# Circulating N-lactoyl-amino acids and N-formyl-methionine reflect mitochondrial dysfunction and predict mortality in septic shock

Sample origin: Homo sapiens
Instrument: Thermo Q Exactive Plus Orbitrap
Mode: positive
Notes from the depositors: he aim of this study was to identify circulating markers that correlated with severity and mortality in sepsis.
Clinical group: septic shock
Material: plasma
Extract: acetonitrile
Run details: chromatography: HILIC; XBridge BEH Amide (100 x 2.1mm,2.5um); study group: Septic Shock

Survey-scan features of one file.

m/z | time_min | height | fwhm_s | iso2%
333.145 | 2.19 | 3.7e4 | 15 | -
438.298 | 2.19 | 3.5e4 | 20 | -
511.359 | 2.19 | 3.5e4 | 21 | -
486.123 | 2.19 | 3.5e4 | 18 | -
344.270 | 2.19 | 3.3e4 | 23 | -
164.074 | 2.19 | 3.2e4 | 10 | -
512.268 | 2.19 | 3.1e4 | 13 | -
338.163 | 2.19 | 3.0e4 | 24 | -
169.097 | 2.21 | 6.8e5 | 17 | -
167.074 | 2.21 | 2.0e5 | 10 | -
329.252 | 2.21 | 1.2e5 | 28 | -
288.196 | 2.21 | 1.1e5 | 13 | -
528.309 | 2.21 | 6.0e4 | 24 | -
154.063 | 2.21 | 3.7e4 | 10 | -
194.103 | 2.21 | 3.2e4 | 10 | -
414.321 | 2.21 | 2.9e4 | 23 | -
338.142 | 2.25 | 1.3e5 | 16 | -
212.164 | 2.25 | 3.9e4 | 15 | -
574.317 | 2.25 | 3.2e4 | 16 | -
317.252 | 2.28 | 8.3e5 | 28 | -
494.324 | 2.28 | 5.3e5 | 25 | -
130.159 | 2.28 | 3.5e5 | 15 | -
542.322 | 2.28 | 2.1e5 | 27 | -
526.293 | 2.28 | 1.8e5 | 23 | -
177.066 | 2.28 | 1.5e5 | 19 | -
554.393 | 2.28 | 8.7e4 | 15 | -
360.130 | 2.28 | 6.9e4 | 19 | -
566.321 | 2.28 | 6.9e4 | 28 | -
499.348 | 2.28 | 5.4e4 | 27 | -
488.983 | 2.28 | 5.0e4 | 17 | -
560.311 | 2.28 | 4.9e4 | 27 | -
153.059 | 2.28 | 3.7e4 | 11 | -
316.229 | 2.28 | 3.5e4 | 23 | -
311.069 | 2.28 | 2.9e4 | 17 | -
183.077 | 2.28 | 2.8e4 | 31 | -
168.123 | 2.30 | 3.0e5 | 11 | -
133.086 | 2.30 | 1.9e5 | 11 | -
189.052 | 2.30 | 1.6e5 | 12 | -
75.044 | 2.30 | 5.7e4 | 11 | -
496.370 | 2.30 | 3.6e4 | 13 | -
151.097 | 2.32 | 7.2e5 | 11 | -
130.086 | 2.32 | 1.8e5 | 17 | -
136.039 | 2.32 | 1.6e5 | 10 | -
259.177 | 2.32 | 4.5e4 | 12 | -
123.092 | 2.32 | 3.4e4 | 18 | -
549.034 | 2.32 | 2.9e4 | 9 | -
483.989 | 2.32 | 2.9e4 | 9 | -
283.047 | 2.32 | 2.8e4 | 24 | -
328.248 | 2.34 | 6.1e5 | 27 | -
534.295 | 2.34 | 3.2e5 | 12 | -
183.113 | 2.34 | 2.9e5 | 12 | -
104.107 | 2.34 | 2.2e5 | 16 | -
241.093 | 2.34 | 1.7e5 | 13 | -
154.050 | 2.34 | 1.3e5 | 12 | -
547.036 | 2.34 | 5.1e4 | 12 | -
469.312 | 2.34 | 4.7e4 | 24 | -
558.295 | 2.34 | 4.0e4 | 17 | -
124.076 | 2.34 | 4.0e4 | 14 | -
238.107 | 2.34 | 3.7e4 | 19 | -
196.154 | 2.34 | 3.4e4 | 10 | -
153.029 | 2.34 | 3.0e4 | 9 | -
548.275 | 2.34 | 2.7e4 | 15 | -
175.048 | 2.36 | 3.5e5 | 10 | -
147.003 | 2.36 | 6.6e4 | 14 | -
339.134 | 2.36 | 5.2e4 | 13 | -
576.280 | 2.36 | 4.7e4 | 8 | -
191.022 | 2.36 | 4.1e4 | 9 | -
324.126 | 2.36 | 4.1e4 | 13 | -
230.175 | 2.36 | 2.9e4 | 19 | -
263.075 | 2.38 | 5.7e4 | 12 | -
603.299 | 2.38 | 5.0e4 | 9 | -
147.077 | 2.38 | 3.3e4 | 12 | -
279.170 | 2.38 | 2.9e4 | 17 | -
502.292 | 2.40 | 3.0e5 | 24 | -
482.324 | 2.40 | 2.9e5 | 26 | -
325.191 | 2.40 | 1.8e5 | 16 | -
160.097 | 2.40 | 1.7e5 | 10 | -
416.316 | 2.40 | 1.2e5 | 28 | -
482.360 | 2.40 | 1.1e5 | 24 | -
274.184 | 2.40 | 1.0e5 | 22 | -
177.112 | 2.40 | 8.7e4 | 16 | -
516.305 | 2.40 | 7.4e4 | 14 | -
338.232 | 2.40 | 7.4e4 | 24 | -
504.307 | 2.40 | 6.8e4 | 21 | -
524.275 | 2.40 | 5.6e4 | 21 | -
162.055 | 2.40 | 4.1e4 | 18 | -
313.085 | 2.40 | 3.3e4 | 17 | -
181.058 | 2.40 | 3.2e4 | 9 | -
412.306 | 2.40 | 3.2e4 | 28 | -
269.059 | 2.40 | 3.1e4 | 21 | -
141.066 | 2.40 | 3.1e4 | 28 | -
490.291 | 2.40 | 3.0e4 | 19 | -
145.061 | 2.40 | 3.0e4 | 10 | -
576.374 | 2.40 | 2.8e4 | 18 | -
276.200 | 2.40 | 2.7e4 | 19 | -
478.293 | 2.43 | 1.7e5 | 24 | -
468.308 | 2.43 | 1.7e5 | 24 | -
480.309 | 2.43 | 1.6e5 | 23 | -
129.066 | 2.43 | 1.6e5 | 9 | -
75.055 | 2.43 | 1.5e5 | 47 | -
134.081 | 2.43 | 1.0e5 | 8 | -
386.290 | 2.43 | 9.7e4 | 27 | -
318.254 | 2.43 | 8.9e4 | 24 | -
251.077 | 2.43 | 7.0e4 | 9 | -
384.274 | 2.43 | 5.5e4 | 22 | -
235.173 | 2.43 | 5.4e4 | 12 | -
137.046 | 2.43 | 4.9e4 | 9 | -
157.097 | 2.43 | 4.9e4 | 9 | -
500.275 | 2.43 | 4.8e4 | 19 | -
106.086 | 2.43 | 4.7e4 | 9 | -
148.097 | 2.43 | 4.6e4 | 9 | -
388.306 | 2.43 | 4.5e4 | 40 | -
375.098 | 2.43 | 3.5e4 | 31 | -
103.039 | 2.43 | 3.5e4 | 14 | -
195.124 | 2.43 | 3.2e4 | 12 | -
123.047 | 2.43 | 2.7e4 | 8 | -
155.118 | 2.45 | 1.6e5 | 9 | -
302.233 | 2.45 | 1.6e5 | 23 | -
104.992 | 2.45 | 1.5e5 | 32 | -
167.079 | 2.45 | 1.5e5 | 4 | -
84.044 | 2.45 | 1.4e5 | 95 | -
199.094 | 2.45 | 6.0e4 | 16 | -
202.107 | 2.45 | 3.3e4 | 8 | -
289.033 | 2.45 | 3.0e4 | 13 | -
277.118 | 2.45 | 2.9e4 | 19 | -
258.185 | 2.47 | 7.4e5 | 16 | -
86.060 | 2.47 | 7.2e5 | 21 | -
145.097 | 2.47 | 4.9e5 | 9 | -
454.293 | 2.47 | 2.9e5 | 26 | -
109.032 | 2.47 | 1.4e5 | 8 | -
128.071 | 2.47 | 1.1e5 | 12 | -
273.059 | 2.47 | 5.4e4 | 13 | -
476.275 | 2.49 | 6.6e4 | 22 | -
227.150 | 2.49 | 3.8e4 | 12 | -
750.463 | 2.51 | 7.1e5 | 18 | 12
203.150 | 2.51 | 7.2e4 | 9 | -
606.385 | 2.51 | 4.6e4 | 14 | -
206.090 | 2.51 | 3.4e4 | 13 | -
83.383 | 2.51 | 3.1e4 | 16 | -
184.108 | 2.54 | 5.6e5 | 16 | -
96.044 | 2.54 | 3.1e5 | 12 | -
183.053 | 2.54 | 1.2e5 | 9 | -
111.020 | 2.54 | 3.4e4 | 13 | -
158.092 | 2.56 | 5.8e5 | 7 | -
231.084 | 2.56 | 1.5e5 | 12 | -
288.119 | 2.56 | 7.9e4 | 14 | -
310.101 | 2.56 | 5.6e4 | 12 | -
150.058 | 2.58 | 2.8e5 | 5 | -
102.066 | 2.58 | 2.6e5 | 12 | -
312.217 | 2.58 | 1.7e5 | 25 | -
265.116 | 2.58 | 5.9e4 | 42 | -
140.068 | 2.60 | 8.2e4 | 18 | -
156.042 | 2.60 | 4.1e4 | 18 | -
127.087 | 2.62 | 1.7e5 | 11 | -
188.014 | 2.62 | 9.5e4 | 9 | -
123.941 | 2.62 | 8.1e4 | 41 | -
139.915 | 2.62 | 3.2e4 | 31 | -
330.227 | 2.62 | 2.7e4 | 26 | -
128.954 | 2.64 | 3.3e5 | 19 | -
451.325 | 2.64 | 4.5e4 | 33 | -
234.043 | 2.64 | 4.1e4 | 13 | -
140.082 | 2.64 | 2.8e4 | 14 | -
194.079 | 2.64 | 2.8e4 | 20 | -
300.217 | 2.66 | 5.3e4 | 23 | -
78.956 | 2.66 | 4.2e4 | 43 | -
90.037 | 2.66 | 4.2e4 | 13 | -
199.083 | 2.66 | 3.5e4 | 11 | -
132.048 | 2.66 | 2.9e4 | 13 | -
150.058 | 2.68 | 4.1e5 | 9 | 5
144.927 | 2.68 | 1.8e5 | 33 | -
432.311 | 2.68 | 1.0e5 | 33 | -
208.112 | 2.68 | 7.8e4 | 10 | -
414.300 | 2.68 | 6.0e4 | 33 | -
211.119 | 2.68 | 5.1e4 | 13 | -
221.158 | 2.68 | 3.7e4 | 8 | -
176.139 | 2.68 | 3.1e4 | 54 | -
281.090 | 2.68 | 2.7e4 | 36 | -
167.093 | 2.71 | 2.0e5 | 13 | -
450.321 | 2.71 | 1.6e5 | 33 | -
85.028 | 2.71 | 6.5e4 | 6 | -
291.253 | 2.71 | 5.8e4 | 9 | -
160.901 | 2.71 | 3.9e4 | 24 | -
238.141 | 2.71 | 2.7e4 | 18 | -
203.035 | 2.73 | 4.4e4 | 11 | -
267.077 | 2.73 | 4.0e4 | 13 | -
257.101 | 2.75 | 3.8e4 | 13 | -
245.095 | 2.75 | 2.7e4 | 11 | -
204.134 | 2.77 | 5.5e4 | 10 | -
128.082 | 2.79 | 1.8e5 | 10 | -
81.045 | 2.79 | 9.9e4 | 5 | -
142.061 | 2.79 | 4.8e4 | 13 | -
314.992 | 2.79 | 3.8e4 | 23 | -
192.944 | 2.79 | 2.7e4 | 40 | -
310.201 | 2.81 | 7.4e5 | 23 | 2
146.081 | 2.81 | 2.8e5 | 11 | -
235.119 | 2.81 | 1.3e5 | 13 | -
358.259 | 2.81 | 1.2e5 | 28 | -
291.222 | 2.81 | 1.1e5 | 20 | -
291.219 | 2.81 | 9.7e4 | 20 | -
207.089 | 2.81 | 4.6e4 | 14 | -
134.081 | 2.81 | 4.1e4 | 10 | -
248.168 | 2.81 | 3.8e4 | 23 | -
139.988 | 2.81 | 3.5e4 | 24 | -
189.055 | 2.81 | 3.3e4 | 13 | -
174.087 | 2.85 | 1.6e5 | 11 | -
196.069 | 2.85 | 1.5e5 | 13 | -
230.015 | 2.85 | 7.9e4 | 24 | -
199.048 | 2.85 | 6.7e4 | 13 | -
167.074 | 2.85 | 6.2e4 | 10 | -
137.032 | 2.85 | 5.3e4 | 11 | -
155.093 | 2.85 | 3.0e4 | 13 | -
183.074 | 2.87 | 4.6e5 | 11 | -
114.091 | 2.87 | 4.3e5 | 33 | -
132.987 | 2.87 | 4.0e5 | 11 | -
115.050 | 2.87 | 1.7e5 | 13 | -
135.997 | 2.87 | 1.7e5 | 11 | -
108.056 | 2.87 | 1.6e5 | 21 | -
161.092 | 2.87 | 1.2e5 | 9 | -
271.165 | 2.87 | 1.1e5 | 31 | -
313.218 | 2.87 | 1.0e5 | 22 | -
85.028 | 2.87 | 9.5e4 | 13 | -
137.046 | 2.87 | 7.0e4 | 11 | -
290.230 | 2.87 | 6.3e4 | 18 | -
148.961 | 2.87 | 4.5e4 | 11 | -
138.074 | 2.87 | 3.2e4 | 23 | -
162.907 | 2.87 | 3.1e4 | 34 | -
229.144 | 2.87 | 2.8e4 | 20 | -
287.973 | 2.87 | 2.8e4 | 23 | -
118.086 | 2.90 | 6.7e5 | 14 | -
107.967 | 2.90 | 2.6e5 | 43 | -
360.274 | 2.90 | 1.2e5 | 11 | -
472.303 | 2.90 | 9.4e4 | 32 | -
165.925 | 2.90 | 3.4e4 | 24 | -
240.003 | 2.90 | 2.8e4 | 15 | -
293.147 | 2.92 | 6.1e4 | 29 | -
382.269 | 2.92 | 4.4e4 | 13 | -
100.039 | 2.92 | 3.9e4 | 16 | -
137.071 | 2.94 | 4.1e5 | 24 | -
139.048 | 2.94 | 4.4e4 | 11 | -
494.285 | 2.94 | 3.5e4 | 29 | -
261.077 | 2.94 | 2.7e4 | 19 | -
258.185 | 2.96 | 7.0e5 | 11 | -
170.092 | 2.96 | 8.3e4 | 18 | -
197.084 | 2.96 | 3.9e4 | 9 | -
166.072 | 2.98 | 1.2e5 | 11 | -
215.070 | 2.98 | 9.3e4 | 9 | -
502.295 | 2.98 | 7.2e4 | 19 | -
203.089 | 2.98 | 3.9e4 | 10 | -
214.073 | 2.98 | 3.0e4 | 6 | -
154.061 | 3.00 | 3.4e5 | 10 | -
324.059 | 3.00 | 3.4e5 | 11 | 7
359.124 | 3.00 | 1.2e5 | 24 | -
479.229 | 3.00 | 8.7e4 | 16 | -
386.124 | 3.00 | 5.6e4 | 21 | -
430.161 | 3.00 | 3.7e4 | 20 | -
197.005 | 3.00 | 3.2e4 | 10 | -
344.156 | 3.00 | 2.9e4 | 8 | -
308.085 | 3.02 | 5.1e5 | 11 | -
305.086 | 3.02 | 5.0e5 | 10 | -
151.061 | 3.02 | 4.7e5 | 11 | -
283.104 | 3.02 | 2.5e5 | 11 | -
286.103 | 3.02 | 2.4e5 | 10 | -
321.060 | 3.02 | 2.1e5 | 11 | -
341.157 | 3.02 | 1.9e5 | 10 | -
136.062 | 3.02 | 1.3e5 | 14 | -
137.046 | 3.02 | 1.2e5 | 4 | -
188.176 | 3.02 | 9.1e4 | 92 | -
200.997 | 3.02 | 6.9e4 | 25 | -
289.071 | 3.02 | 4.3e4 | 18 | -
214.069 | 3.02 | 3.2e4 | 8 | -
274.180 | 3.02 | 3.1e4 | 8 | -
383.259 | 3.04 | 4.7e5 | 16 | -
143.082 | 3.04 | 3.9e5 | 20 | 16
218.048 | 3.04 | 2.7e5 | 12 | 5
246.108 | 3.04 | 1.7e5 | 10 | -
114.066 | 3.04 | 1.5e5 | 10 | -
765.510 | 3.04 | 6.5e4 | 15 | -
288.087 | 3.04 | 6.0e4 | 21 | -
141.139 | 3.04 | 5.2e4 | 13 | -
312.126 | 3.04 | 4.5e4 | 14 | -
339.038 | 3.04 | 3.9e4 | 16 | -
261.095 | 3.04 | 3.4e4 | 7 | -
592.369 | 3.04 | 3.1e4 | 6 | -
120.056 | 3.04 | 2.7e4 | 30 | -
128.954 | 3.06 | 4.1e5 | 25 | -
174.998 | 3.06 | 2.0e5 | 16 | -
104.992 | 3.06 | 2.0e5 | 18 | -
279.131 | 3.06 | 1.3e5 | 9 | -
528.317 | 3.06 | 9.5e4 | 28 | -
227.029 | 3.06 | 6.7e4 | 9 | -
533.272 | 3.06 | 5.0e4 | 11 | -
83.049 | 3.06 | 4.6e4 | 5 | -
190.972 | 3.06 | 3.7e4 | 14 | -
584.356 | 3.06 | 3.4e4 | 13 | -
330.098 | 3.06 | 3.0e4 | 21 | -
174.103 | 3.09 | 1.8e5 | 6 | -
262.012 | 3.09 | 9.6e4 | 11 | -
321.975 | 3.09 | 3.3e4 | 11 | -
317.248 | 3.09 | 2.8e4 | 7 | -
244.170 | 3.11 | 3.6e5 | 7 | -
181.010 | 3.11 | 2.3e5 | 5 | -
199.001 | 3.11 | 2.0e5 | 24 | -
200.054 | 3.11 | 1.7e5 | 7 | -
126.128 | 3.11 | 8.9e4 | 7 | -
317.056 | 3.11 | 8.8e4 | 41 | -
562.343 | 3.11 | 5.9e4 | 6 | -
197.001 | 3.11 | 4.7e4 | 11 | -
279.102 | 3.11 | 4.1e4 | 16 | -
295.066 | 3.13 | 5.8e5 | 5 | -
771.497 | 3.13 | 2.4e5 | 6 | -
83.501 | 3.13 | 1.3e5 | 5 | -
251.083 | 3.13 | 7.3e4 | 9 | -
628.382 | 3.13 | 6.9e4 | 13 | -
310.210 | 3.13 | 5.7e4 | 6 | -
196.984 | 3.13 | 5.6e4 | 5 | -
187.376 | 3.13 | 5.6e4 | 6 | -
267.009 | 3.13 | 4.8e4 | 6 | -
606.870 | 3.13 | 4.6e4 | 9 | -
327.008 | 3.13 | 4.4e4 | 118 | -
157.975 | 3.13 | 4.0e4 | 11 | -
478.197 | 3.13 | 3.8e4 | 11 | -
93.877 | 3.13 | 3.4e4 | 5 | -
787.470 | 3.13 | 3.1e4 | 5 | -
182.104 | 3.15 | 5.1e5 | 5 | -
83.276 | 3.15 | 3.3e5 | 6 | -
88.076 | 3.15 | 3.2e5 | 19 | -
226.068 | 3.15 | 2.3e5 | 5 | -
195.099 | 3.15 | 2.2e5 | 7 | -
93.814 | 3.15 | 1.6e5 | 7 | -
591.421 | 3.15 | 1.4e5 | 6 | -
584.258 | 3.15 | 1.2e5 | 25 | -
98.919 | 3.15 | 1.2e5 | 12 | -
375.019 | 3.15 | 1.2e5 | 7 | -
375.500 | 3.15 | 6.7e4 | 7 | -
93.939 | 3.15 | 6.5e4 | 6 | -
650.395 | 3.15 | 6.5e4 | 11 | -
279.159 | 3.15 | 5.4e4 | 100 | -
178.035 | 3.15 | 5.0e4 | 25 | -
399.346 | 3.15 | 4.8e4 | 6 | -
127.075 | 3.15 | 4.6e4 | 6 | -
155.070 | 3.15 | 4.3e4 | 24 | -
80.948 | 3.17 | 6.8e5 | 7 | -
138.055 | 3.17 | 6.3e5 | 6 | -
247.144 | 3.17 | 5.3e5 | 10 | -
138.043 | 3.17 | 5.2e5 | 6 | -
257.113 | 3.17 | 4.9e5 | 6 | -
186.076 | 3.17 | 3.8e5 | 6 | -
273.084 | 3.17 | 3.5e5 | 4 | -
82.945 | 3.17 | 2.7e5 | 10 | -
96.922 | 3.17 | 2.7e5 | 11 | -
576.162 | 3.17 | 1.7e5 | 13 | -
83.049 | 3.17 | 1.6e5 | 7 | -
190.050 | 3.17 | 1.3e5 | 8 | -
308.070 | 3.17 | 1.3e5 | 6 | -
383.104 | 3.17 | 1.3e5 | 7 | -
408.180 | 3.17 | 1.2e5 | 12 | -
180.065 | 3.17 | 1.1e5 | 10 | -
256.821 | 3.17 | 1.1e5 | 12 | -
105.034 | 3.17 | 1.1e5 | 8 | -
364.142 | 3.17 | 9.7e4 | 6 | -
168.066 | 3.17 | 9.3e4 | 6 | -
254.824 | 3.17 | 7.9e4 | 11 | -
267.058 | 3.17 | 7.5e4 | 6 | -
272.795 | 3.17 | 7.1e4 | 5 | -
188.071 | 3.17 | 7.0e4 | 10 | -
156.077 | 3.17 | 7.0e4 | 22 | -
294.957 | 3.17 | 6.6e4 | 5 | -
110.035 | 3.17 | 6.5e4 | 5 | -
172.097 | 3.17 | 5.9e4 | 25 | -
144.065 | 3.17 | 5.2e4 | 6 | -
178.072 | 3.17 | 5.0e4 | 6 | -
581.239 | 3.17 | 4.6e4 | 20 | -
258.153 | 3.17 | 4.3e4 | 9 | -
150.027 | 3.17 | 3.8e4 | 5 | -
245.077 | 3.19 | 3.4e5 | 6 | -
158.118 | 3.19 | 1.3e5 | 5 | -
196.865 | 3.19 | 1.1e5 | 10 | -
198.862 | 3.19 | 9.3e4 | 14 | -
199.180 | 3.19 | 6.9e4 | 117 | -
314.779 | 3.19 | 6.7e4 | 7 | -
285.123 | 3.19 | 6.1e4 | 6 | -
313.085 | 3.19 | 3.2e4 | 10 | -
136.048 | 3.21 | 8.9e5 | 10 | -
114.059 | 3.21 | 5.4e5 | 11 | -
284.185 | 3.21 | 3.5e5 | 10 | -
193.163 | 3.21 | 3.1e5 | 5 | -
274.201 | 3.21 | 1.4e5 | 12 | -
370.208 | 3.21 | 1.2e5 | 10 | -
86.071 | 3.21 | 1.0e5 | 5 | -
450.201 | 3.21 | 6.3e4 | 11 | -
240.071 | 3.21 | 6.1e4 | 22 | -
172.119 | 3.23 | 6.5e5 | 10 | -
92.037 | 3.23 | 8.2e4 | 28 | -
370.172 | 3.25 | 1.9e5 | 10 | -
152.022 | 3.25 | 1.2e5 | 11 | -
249.107 | 3.25 | 1.2e5 | 6 | -
672.910 | 3.25 | 4.9e4 | 16 | -
332.243 | 3.27 | 9.8e5 | 12 | -
228.122 | 3.27 | 8.6e5 | 8 | -
112.050 | 3.27 | 4.5e5 | 12 | -
